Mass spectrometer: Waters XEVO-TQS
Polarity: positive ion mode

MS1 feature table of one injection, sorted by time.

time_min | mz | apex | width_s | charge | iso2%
4.27 | 122.286 | 2.4e6 | 31 | - | -
4.27 | 296.275 | 2.4e6 | 12 | - | -
4.30 | 86.806 | 5.4e6 | 16 | - | -
4.30 | 179.090 | 3.0e6 | 20 | - | -
4.30 | 121.966 | 2.6e6 | 14 | - | -
4.30 | 180.243 | 2.4e6 | 24 | - | -
4.30 | 69.322 | 2.2e6 | 24 | - | -
4.33 | 199.134 | 3.1e6 | 45 | - | -
4.33 | 220.586 | 2.5e6 | 18 | - | -
4.33 | 217.000 | 2.3e6 | 18 | - | -
4.33 | 293.393 | 1.9e6 | 16 | - | -
4.33 | 114.409 | 1.8e6 | 20 | - | -
4.37 | 176.977 | 3.3e6 | 24 | - | -
4.37 | 170.637 | 2.8e6 | 92 | - | -
4.37 | 293.073 | 2.7e6 | 16 | - | -
4.37 | 195.356 | 2.5e6 | 53 | - | -
4.37 | 198.878 | 2.0e6 | 14 | - | -
4.40 | 130.932 | 2.2e7 | 10 | - | -
4.40 | 130.996 | 2.1e7 | 10 | - | -
4.40 | 131.060 | 1.8e7 | 10 | - | -
4.40 | 131.124 | 1.7e7 | 10 | - | -
4.40 | 130.868 | 1.7e7 | 10 | - | -
4.40 | 130.804 | 1.7e7 | 10 | - | -
4.40 | 130.740 | 1.6e7 | 12 | - | -
4.40 | 131.188 | 1.5e7 | 16 | - | -
4.40 | 130.676 | 1.1e7 | 10 | - | -
4.40 | 111.015 | 9.2e6 | 12 | - | -
4.40 | 111.207 | 9.0e6 | 14 | - | -
4.40 | 111.335 | 8.6e6 | 14 | - | -
4.40 | 130.548 | 8.0e6 | 6 | - | -
4.40 | 110.823 | 7.7e6 | 24 | - | -
4.40 | 195.164 | 4.0e6 | 139 | - | -
4.40 | 151.169 | 4.0e6 | 20 | - | -
4.40 | 122.094 | 3.7e6 | 45 | - | -
4.40 | 220.714 | 3.4e6 | 96 | - | -
4.40 | 171.469 | 2.9e6 | 88 | - | -
4.40 | 122.222 | 2.5e6 | 10 | - | -
4.40 | 222.891 | 2.2e6 | 31 | - | -
4.40 | 194.651 | 2.2e6 | 22 | - | -
4.44 | 222.956 | 3.9e6 | 33 | - | -
4.44 | 194.779 | 2.8e6 | 27 | - | -
4.44 | 223.020 | 2.5e6 | 39 | - | -
4.44 | 117.739 | 2.4e6 | 39 | - | -
4.47 | 176.656 | 3.2e6 | 29 | - | -
4.47 | 134.006 | 2.9e6 | 41 | - | -
4.47 | 252.028 | 2.6e6 | 22 | - | -
4.47 | 148.607 | 2.3e6 | 31 | - | -
4.47 | 133.622 | 2.2e6 | 24 | - | -
4.50 | 221.291 | 3.2e6 | 100 | - | -
4.50 | 133.942 | 3.1e6 | 98 | - | -
4.50 | 179.026 | 3.1e6 | 80 | - | -
4.50 | 125.681 | 2.5e6 | 14 | - | -
4.50 | 223.724 | 2.4e6 | 18 | - | -
4.50 | 453.019 | 2.2e6 | 12 | - | -
4.54 | 280.459 | 3.4e6 | 157 | - | -
4.54 | 223.340 | 3.1e6 | 24 | - | -
4.54 | 148.799 | 2.8e6 | 59 | - | -
4.54 | 177.105 | 2.5e6 | 55 | - | -
4.54 | 293.393 | 2.5e6 | 24 | - | -
4.57 | 100.768 | 4.0e6 | 86 | - | -
4.57 | 118.252 | 3.9e6 | 71 | - | -
4.57 | 235.058 | 3.0e6 | 24 | - | -
4.57 | 452.955 | 2.5e6 | 14 | - | -
4.57 | 224.428 | 2.1e6 | 24 | - | -
4.61 | 222.315 | 4.7e6 | 98 | - | -
4.61 | 453.211 | 3.3e6 | 16 | - | -
4.61 | 227.566 | 3.2e6 | 22 | - | -
4.61 | 149.568 | 3.0e6 | 22 | - | -
4.61 | 199.390 | 2.9e6 | 27 | - | -
4.61 | 88.344 | 2.7e6 | 55 | - | -
4.61 | 113.705 | 2.5e6 | 49 | - | -
4.61 | 238.772 | 2.3e6 | 22 | - | -
4.61 | 452.891 | 2.3e6 | 20 | - | -
4.67 | 220.970 | 4.5e6 | 31 | - | -
4.67 | 221.227 | 4.0e6 | 47 | - | -
4.67 | 221.034 | 4.0e6 | 35 | - | -
4.67 | 223.788 | 3.3e6 | 49 | - | -
4.67 | 220.778 | 3.1e6 | 29 | - | -
4.67 | 113.128 | 2.8e6 | 18 | - | -
4.67 | 133.686 | 2.2e6 | 10 | - | -
4.71 | 161.159 | 5.6e6 | 14 | - | -
4.71 | 161.223 | 4.3e6 | 47 | - | -
4.71 | 161.031 | 4.1e6 | 33 | - | -
4.71 | 160.775 | 3.9e6 | 80 | - | -
4.71 | 117.867 | 3.6e6 | 35 | - | -
4.71 | 117.995 | 3.5e6 | 41 | - | -
4.71 | 148.991 | 3.1e6 | 24 | - | -
4.71 | 292.817 | 3.0e6 | 33 | - | -
4.74 | 216.616 | 3.9e6 | 10 | - | -
4.74 | 236.787 | 2.5e6 | 16 | - | -
4.74 | 199.262 | 2.5e6 | 20 | - | -
4.74 | 234.994 | 2.2e6 | 18 | - | -
4.74 | 113.641 | 2.2e6 | 20 | - | -
4.74 | 178.706 | 2.2e6 | 37 | - | -
4.74 | 179.026 | 2.1e6 | 12 | - | -
4.74 | 234.290 | 2.1e6 | 20 | - | -
4.74 | 327.907 | 1.9e6 | 18 | - | -
4.78 | 165.834 | 3.1e6 | 18 | - | -
4.78 | 221.611 | 2.9e6 | 14 | - | -
4.78 | 112.872 | 2.8e6 | 18 | - | -
